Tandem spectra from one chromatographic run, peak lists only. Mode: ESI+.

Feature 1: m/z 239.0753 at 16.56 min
	228.892|9
	222.170|26
	221.143|100
	193.138|47
	180.986|23
	180.232|7
	178.145|15
	177.173|28
	163.155|17
	151.155|13
	139.149|7
	133.017|88
	123.054|16
	111.072|15
	109.085|21
	97.951|11
	95.119|18
	89.047|28

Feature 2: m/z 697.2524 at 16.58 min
	688.760|7
	680.498|27
	679.511|31
	653.599|10
	639.521|9
	638.528|100
	621.632|7
	609.672|6
	598.567|20
	534.514|7
	518.575|8
	517.601|10
	516.552|32
	514.454|13
	371.341|23
	347.342|8
	311.276|10
	309.358|12

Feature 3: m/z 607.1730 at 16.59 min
	359.029|4
	355.070|4
	341.018|6
	311.098|25
	299.062|21
	281.051|32
	241.037|5
	237.079|57
	225.043|17
	221.084|9
	207.032|6
	181.071|19
	163.061|100
	149.045|19

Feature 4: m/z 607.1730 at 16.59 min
	551.390|6
	429.030|5
	385.082|77
	311.201|83
	281.139|5
	237.083|100
	180.957|5
	163.014|90
	149.024|6
	132.947|8

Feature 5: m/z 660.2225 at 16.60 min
	313.095|7
	312.098|4
	241.072|14
	240.077|21
	239.076|100
	238.080|52
	237.079|94
	163.060|7

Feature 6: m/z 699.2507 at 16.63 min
	682.498|11
	681.371|27
	651.343|11
	640.309|23
	639.357|72
	620.871|8
	596.065|16
	595.305|11
	581.707|10
	577.987|74
	576.418|10
	371.170|15
	355.990|65
	355.047|100
	343.073|10
	299.002|9
	297.084|18
	280.969|15

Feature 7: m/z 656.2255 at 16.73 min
	607.136|100
	606.517|12
	311.174|5
	237.032|20

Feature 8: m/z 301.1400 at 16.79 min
	282.328|5
	273.327|5
	258.994|9
	257.007|5
	245.139|5
	241.215|7
	240.167|100
	203.255|5

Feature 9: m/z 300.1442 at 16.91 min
	283.059|69
	282.183|100
	267.289|4
	266.169|12
	242.222|10
	240.294|26
	238.092|5
	227.172|4
	222.210|20
	199.083|4
	153.099|6

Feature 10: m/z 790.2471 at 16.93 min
	429.089|12
	415.037|10
	371.102|6
	359.029|35
	355.070|100
	341.018|48
	311.098|5
	299.062|30
	285.010|32
	281.052|39
	266.999|16
	237.080|78
	225.043|11
	223.064|17
	221.085|5
	184.073|13
	149.045|16
	147.066|5

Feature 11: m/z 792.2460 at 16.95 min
	361.027|24
	359.029|33
	357.068|80
	356.071|55
	355.070|97
	343.016|34
	342.019|23
	341.018|42
	299.062|35
	285.010|35
	283.049|20
	281.051|46
	239.076|26
	238.080|27
	237.080|100
	223.064|21
	184.073|56
	149.045|26

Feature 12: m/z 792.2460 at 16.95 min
	757.178|46
	743.090|100
	742.265|23
	505.069|94
	504.098|36
	503.060|37
	447.086|21
	445.109|13
	431.059|41
	430.057|23
	429.051|29
	373.070|15
	371.044|16
	357.084|14
	355.073|18
	283.009|17
	282.065|13
	281.063|30

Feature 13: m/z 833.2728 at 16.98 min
	816.688|68
	815.697|100
	774.957|23
	773.409|33
	742.197|31
	728.276|51
	712.126|35
	634.570|21
	611.850|25
	544.405|26
	543.609|25
	501.207|21
	470.204|38
	423.042|69
	383.216|22
	372.047|21
	355.083|37
	184.229|85

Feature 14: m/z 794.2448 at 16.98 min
	361.027|21
	359.066|22
	358.067|25
	357.068|59
	356.070|24
	355.069|27
	343.015|25
	342.020|14
	341.017|16
	287.007|14
	285.010|13
	283.048|18
	281.051|17
	239.076|30
	238.081|16
	237.079|48
	184.073|100
	149.045|14

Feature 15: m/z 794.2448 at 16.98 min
	759.133|52
	745.138|100
	744.402|33
	507.137|59
	506.049|43
	505.060|47
	504.172|17
	447.114|19
	433.034|26
	432.031|19
	431.065|33
	430.074|12
	373.031|16
	357.038|18
	356.059|12
	283.043|22
	282.055|13
	281.104|13

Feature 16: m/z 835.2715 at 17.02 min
	819.052|100
	817.852|50
	776.483|54
	775.456|29
	714.140|33
	705.588|29
	701.629|21
	692.641|32
	676.542|54
	656.264|23
	631.642|23
	613.418|20
	570.512|31
	547.447|25
	519.195|28
	492.048|43
	425.209|31
	184.102|85

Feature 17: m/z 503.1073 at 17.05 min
	415.037|51
	359.029|17
	344.976|35
	341.018|23
	326.966|27
	299.062|69
	281.051|94
	239.094|7
	221.085|23
	167.055|12
	149.045|100
	147.066|25

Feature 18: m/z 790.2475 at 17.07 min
	429.088|13
	415.036|11
	371.102|5
	359.028|31
	355.070|100
	341.017|43
	299.062|25
	285.010|24
	281.051|38
	266.998|12
	237.079|69
	225.042|9
	223.064|15
	184.073|9
	149.045|20

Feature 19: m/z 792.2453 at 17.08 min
	357.068|12
	356.070|8
	355.070|14
	341.016|6
	299.061|5
	281.052|6
	237.079|13
	184.073|100

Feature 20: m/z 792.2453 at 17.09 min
	757.227|36
	742.926|100
	521.092|17
	504.986|93
	504.011|30
	503.030|25
	446.965|17
	445.126|12
	431.045|39
	430.083|23
	429.066|25
	373.026|13
	371.083|11
	357.005|11
	355.056|17
	282.997|15
	280.941|28
	183.965|32

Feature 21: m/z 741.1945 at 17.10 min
	732.832|26
	724.695|15
	723.710|100
	722.662|55
	705.592|20
	684.369|13
	682.551|30
	681.519|16
	647.586|16
	615.084|14
	609.149|14
	600.368|26
	579.399|14
	503.172|11
	463.450|25
	351.343|13
	281.342|16
	184.047|52

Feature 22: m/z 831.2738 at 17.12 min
	772.686|46
	771.562|50
	740.406|7
	726.891|6
	711.477|19
	679.445|6
	669.403|6
	647.387|10
	646.482|12
	645.478|6
	625.320|5
	507.508|15
	506.506|47
	489.434|21
	488.431|26
	465.769|7
	250.222|27
	184.025|100

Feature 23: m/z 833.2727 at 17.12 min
	814.778|33
	805.945|38
	791.628|13
	774.623|11
	773.973|16
	742.456|21
	680.364|12
	667.443|15
	636.265|100
	594.505|27
	580.343|62
	579.073|36
	563.935|16
	508.498|32
	396.267|14
	341.244|17
	314.354|13
	219.170|11

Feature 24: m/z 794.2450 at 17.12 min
	185.077|14
	184.073|100

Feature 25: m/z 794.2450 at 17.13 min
	759.208|24
	745.081|74
	744.246|24
	507.059|36
	506.049|22
	505.123|45
	504.082|15
	449.076|10
	433.115|16
	432.136|12
	431.088|28
	430.151|15
	373.126|9
	357.062|14
	301.049|9
	283.035|19
	185.050|12
	184.072|100

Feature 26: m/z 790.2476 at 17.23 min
	692.458|11
	691.454|9
	429.089|10
	415.040|9
	359.029|36
	355.070|100
	344.974|5
	341.018|41
	299.062|33
	285.010|30
	281.051|37
	267.000|15
	237.080|74
	225.044|10
	223.064|14
	221.086|5
	184.073|99
	149.045|19

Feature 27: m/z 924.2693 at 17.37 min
	429.089|9
	415.036|6
	359.028|34
	355.070|100
	341.017|51
	299.062|24
	285.010|38
	281.051|29
	266.999|15
	225.043|11
	223.064|12
	221.084|8
	207.031|5
	149.045|19

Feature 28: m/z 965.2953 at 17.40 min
	947.748|33
	946.621|15
	915.291|14
	907.472|100
	906.802|22
	891.654|29
	880.432|39
	879.548|40
	849.814|13
	845.496|12
	835.853|13
	829.545|54
	828.414|34
	802.546|40
	645.321|12
	525.269|21
	506.449|17
	373.143|17

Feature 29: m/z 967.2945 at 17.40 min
	949.672|94
	909.788|16
	908.489|100
	907.763|67
	892.551|13
	881.454|59
	869.567|13
	829.552|13
	803.725|44
	802.683|29
	695.203|37
	663.403|11
	568.385|12
	529.222|14
	506.171|50
	371.299|20
	344.958|18
	341.321|38

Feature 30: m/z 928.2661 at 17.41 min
	893.062|100
	891.598|11
	504.050|6
	447.042|7
	433.037|17
	432.072|15
	431.014|43
	430.064|15
	429.015|17
	373.078|13
	359.073|9
	358.059|8
	357.098|20
	355.999|16
	355.009|14
	343.074|7
	341.037|7
	266.962|6

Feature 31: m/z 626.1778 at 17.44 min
	415.037|7
	400.985|6
	355.070|100
	299.062|8
	285.010|7
	281.052|12
	239.095|4
	237.080|23
	221.085|13
	163.061|4
	149.045|5

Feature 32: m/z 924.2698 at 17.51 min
	745.473|7
	621.478|10
	429.088|14
	371.098|8
	363.902|5
	359.029|32
	355.070|100
	341.880|5
	341.018|45
	299.061|21
	285.009|23
	281.052|26
	266.999|13
	225.041|9
	223.064|8
	197.987|5
	149.045|11
	146.982|8

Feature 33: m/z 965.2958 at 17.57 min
	947.986|29
	946.964|30
	922.394|8
	904.692|8
	890.487|12
	880.488|100
	879.329|9
	845.468|12
	829.390|13
	828.548|30
	806.689|13
	805.535|27
	804.574|56
	782.663|7
	763.446|10
	719.602|9
	347.103|19
	288.072|9

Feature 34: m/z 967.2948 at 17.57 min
	950.556|17
	949.503|35
	909.462|7
	908.419|9
	907.515|9
	883.531|10
	882.688|23
	881.495|46
	861.321|8
	849.724|12
	831.691|15
	830.445|14
	805.562|40
	804.564|100
	778.453|7
	626.357|9
	516.183|8
	308.182|7

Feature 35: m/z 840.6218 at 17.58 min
	823.598|8
	822.753|13
	820.543|14
	805.615|6
	804.570|8
	796.988|17
	782.489|100
	781.510|77
	780.393|25
	778.449|6
	753.568|11
	657.500|16
	655.584|79
	654.608|14
	653.600|14
	570.374|11
	558.229|9
	502.345|18

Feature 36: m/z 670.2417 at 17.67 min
	621.089|11
	607.146|100
	606.495|15
	592.958|7
	355.052|11
	311.074|4
	251.065|4
	237.054|17

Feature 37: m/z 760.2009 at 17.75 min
	429.089|13
	371.101|6
	359.029|13
	355.070|100
	341.018|16
	299.062|34
	297.082|5
	285.010|26
	281.051|47
	266.999|13
	225.043|17
	223.064|43
	207.032|7
	184.073|12
	149.045|4

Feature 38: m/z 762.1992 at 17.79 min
	359.028|15
	357.068|91
	356.071|49
	355.070|100
	343.015|13
	341.018|16
	301.059|25
	300.062|17
	299.062|45
	287.007|19
	285.010|34
	283.049|30
	282.052|24
	281.051|63
	266.999|19
	225.046|29
	224.065|15
	223.064|72

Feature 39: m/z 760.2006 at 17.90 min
	429.089|11
	371.101|5
	359.029|8
	355.070|100
	341.018|13
	299.062|32
	285.010|26
	281.051|44
	266.999|13
	225.043|19
	223.064|45
	207.033|5
	186.078|19
	185.077|22
	184.073|69

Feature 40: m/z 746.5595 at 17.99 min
	728.475|5
	622.479|4
	385.143|4
	362.207|8
	185.929|9
	184.940|26
	183.944|100

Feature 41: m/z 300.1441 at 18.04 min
	283.222|100
	282.267|93
	269.899|8
	265.275|15
	258.264|9
	214.987|7
	199.975|12
	195.218|7
	186.850|8
	171.125|6
	168.179|5
	145.179|7
	137.125|4
	132.966|7
	128.934|12
	106.075|9

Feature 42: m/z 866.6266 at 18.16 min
	848.534|4
	829.514|23
	828.463|79
	808.558|100
	807.652|17

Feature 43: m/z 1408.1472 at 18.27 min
	888.576|16
	887.569|71
	886.558|53
	705.535|19
	704.557|100
	703.563|92

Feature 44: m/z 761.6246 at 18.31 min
	761.626|46
	744.556|24
	743.577|100
	732.217|45
	725.645|26
	703.429|79
	702.291|22
	634.530|18
	621.254|13
	578.506|13
	523.233|29
	503.256|18
	502.529|18
	444.998|13
	370.930|22
	356.073|14
	236.932|33
	183.986|77

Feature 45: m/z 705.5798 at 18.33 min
	186.078|11
	185.077|26
	184.073|100
	125.000|4

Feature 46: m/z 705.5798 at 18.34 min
	687.607|13
	686.448|5
	186.019|10
	185.000|28
	183.971|100

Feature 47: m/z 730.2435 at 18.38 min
	681.142|100
	680.507|16
	237.054|20

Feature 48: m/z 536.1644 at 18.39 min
	415.037|56
	359.029|12
	344.977|17
	341.018|16
	326.966|12
	299.062|72
	281.051|100
	239.095|4
	223.064|11
	221.085|14
	167.056|6
	149.045|50
	147.066|14

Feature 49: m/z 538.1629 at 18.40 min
	417.035|97
	416.037|15
	415.037|13
	361.026|16
	346.974|24
	343.016|21
	328.963|15
	301.059|77
	300.062|31
	299.062|61
	283.048|100
	282.052|41
	281.051|86
	223.066|12
	221.084|18
	151.042|21
	149.045|85
	147.066|22

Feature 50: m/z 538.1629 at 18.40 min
	521.095|100
	520.468|9
	504.987|52
	283.046|14
	282.047|6
	281.013|11

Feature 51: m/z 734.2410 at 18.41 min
	685.037|100
	239.056|4
	237.034|5
	185.007|15
	184.028|75

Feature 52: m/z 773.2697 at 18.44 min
	731.510|6
	731.140|6
	694.597|5
	645.683|5
	606.580|5
	550.048|6
	417.493|6
	370.195|6
	301.321|6
	186.077|15
	185.076|21
	184.073|100
	168.811|5
	95.874|5

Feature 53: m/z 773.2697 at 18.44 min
	756.357|12
	755.649|23
	754.514|9
	743.844|12
	714.500|20
	713.535|95
	649.601|10
	648.702|15
	646.028|17
	631.685|13
	572.643|9
	482.365|17
	389.334|9
	388.292|36
	219.119|10
	186.019|13
	185.128|56
	184.117|100

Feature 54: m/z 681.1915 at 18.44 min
	355.071|6
	311.098|6
	299.062|8
	281.051|12
	237.080|100
	225.043|5
	221.085|9
	181.071|5
	163.061|29
	149.045|10

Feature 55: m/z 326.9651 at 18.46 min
	309.346|39
	308.205|45
	299.050|22
	283.198|93
	266.102|27
	252.975|46
	250.904|48
	237.115|15
	231.191|25
	229.000|33
	214.987|20
	214.184|27
	196.079|32
	177.162|47
	174.999|100
	152.133|16
	140.871|33
	133.066|67

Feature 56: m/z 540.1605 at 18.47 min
	419.033|81
	418.036|23
	417.035|29
	346.975|15
	343.015|16
	303.056|33
	302.060|28
	301.059|82
	300.062|20
	299.061|22
	285.046|39
	284.049|34
	283.048|100
	282.052|28
	281.052|30
	151.042|47
	149.045|54
	147.066|18

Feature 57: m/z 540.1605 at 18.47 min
	523.070|100
	522.048|7
	507.051|49
	285.053|6
	284.075|4
	283.038|12

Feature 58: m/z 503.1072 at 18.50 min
	415.037|57
	359.029|17
	344.977|40
	341.018|24
	326.966|30
	299.062|62
	281.051|94
	239.095|7
	221.085|26
	167.055|15
	149.045|100
	147.066|30

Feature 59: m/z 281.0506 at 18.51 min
	267.054|48
	266.093|14
	264.950|33
	263.332|100
	262.283|22
	254.181|8
	253.046|10
	245.265|15
	225.183|23
	224.240|6
	206.057|35
	193.036|7
	191.222|9
	189.134|10
	179.182|6
	144.937|10
	137.109|19
	104.946|11

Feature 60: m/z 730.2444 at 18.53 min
	681.122|100
	237.066|16
	184.047|15

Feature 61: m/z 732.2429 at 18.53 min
	239.076|17
	238.080|15
	237.080|58
	184.073|100

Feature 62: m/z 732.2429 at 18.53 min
	683.186|100
	682.577|19
	239.183|5
	237.080|9
	184.067|36

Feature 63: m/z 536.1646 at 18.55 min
	415.037|56
	359.029|11
	344.976|17
	341.018|15
	326.966|12
	299.062|70
	281.051|100
	239.095|5
	223.064|11
	221.085|13
	167.056|6
	149.045|51
	147.066|14

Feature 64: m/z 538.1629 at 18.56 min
	417.035|98
	416.037|13
	415.036|13
	361.027|16
	346.975|21
	343.015|21
	328.965|13
	301.059|77
	300.062|27
	299.062|65
	283.048|100
	282.052|40
	281.051|82
	223.066|11
	221.084|16
	151.042|20
	149.045|88
	147.066|23

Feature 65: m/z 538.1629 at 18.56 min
	520.991|100
	505.010|42
	504.241|5
	282.971|12
	280.990|10

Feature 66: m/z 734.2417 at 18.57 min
	239.076|9
	238.080|6
	237.079|12
	185.077|18
	184.073|100

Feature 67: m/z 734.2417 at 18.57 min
	685.125|100
	683.833|7
	350.248|4
	239.121|7
	185.930|5
	185.014|18
	184.040|81

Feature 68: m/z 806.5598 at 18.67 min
	806.560|23
	747.486|37
	746.482|49
	623.492|63
	622.490|100
	621.487|18
	601.512|8
	600.508|14
	184.074|57
	146.982|39

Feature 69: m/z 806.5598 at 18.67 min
	747.347|25
	746.520|100
	745.831|18
	623.434|6
	622.461|18

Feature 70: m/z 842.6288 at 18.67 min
	821.530|9
	820.513|34
	761.439|13
	745.477|25
	659.512|9
	624.295|20
	622.486|9
	621.487|85
	599.505|30
	565.235|10
	526.329|31
	510.326|7
	478.329|38
	313.274|11
	282.039|11
	184.073|100
	146.982|40
	131.118|8

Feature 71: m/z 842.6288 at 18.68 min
	805.555|29
	804.471|100
	784.494|77
	783.602|19
	782.539|7
	657.568|25
	656.539|5

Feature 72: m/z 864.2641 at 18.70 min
	429.090|8
	415.041|5
	371.102|8
	359.029|26
	355.070|100
	341.018|43
	299.062|27
	285.010|42
	281.051|29
	266.999|17
	237.080|73
	225.044|13
	223.063|12
	221.085|8
	189.001|4
	159.873|4
	149.045|13
	128.859|4

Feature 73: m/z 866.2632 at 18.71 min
	831.162|37
	817.010|100
	815.676|10
	578.247|9
	505.180|26
	504.181|10
	503.158|12
	447.209|13
	446.129|9
	445.099|12
	431.078|25
	430.092|9
	429.073|21
	373.217|12
	371.211|15
	357.072|60
	356.071|35
	355.086|84

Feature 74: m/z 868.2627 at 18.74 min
	833.001|34
	831.607|9
	818.962|100
	817.776|10
	580.095|9
	507.096|9
	505.027|18
	447.072|14
	433.055|9
	431.039|9
	430.121|10
	371.025|12
	359.001|25
	358.002|27
	356.967|70
	355.974|38
	354.948|35
	282.990|9

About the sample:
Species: Homo sapiens
MS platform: LTQ Velos ETD
Material: blood plasma
Method: LC-MS/MS lipidomics positive mode
Clinical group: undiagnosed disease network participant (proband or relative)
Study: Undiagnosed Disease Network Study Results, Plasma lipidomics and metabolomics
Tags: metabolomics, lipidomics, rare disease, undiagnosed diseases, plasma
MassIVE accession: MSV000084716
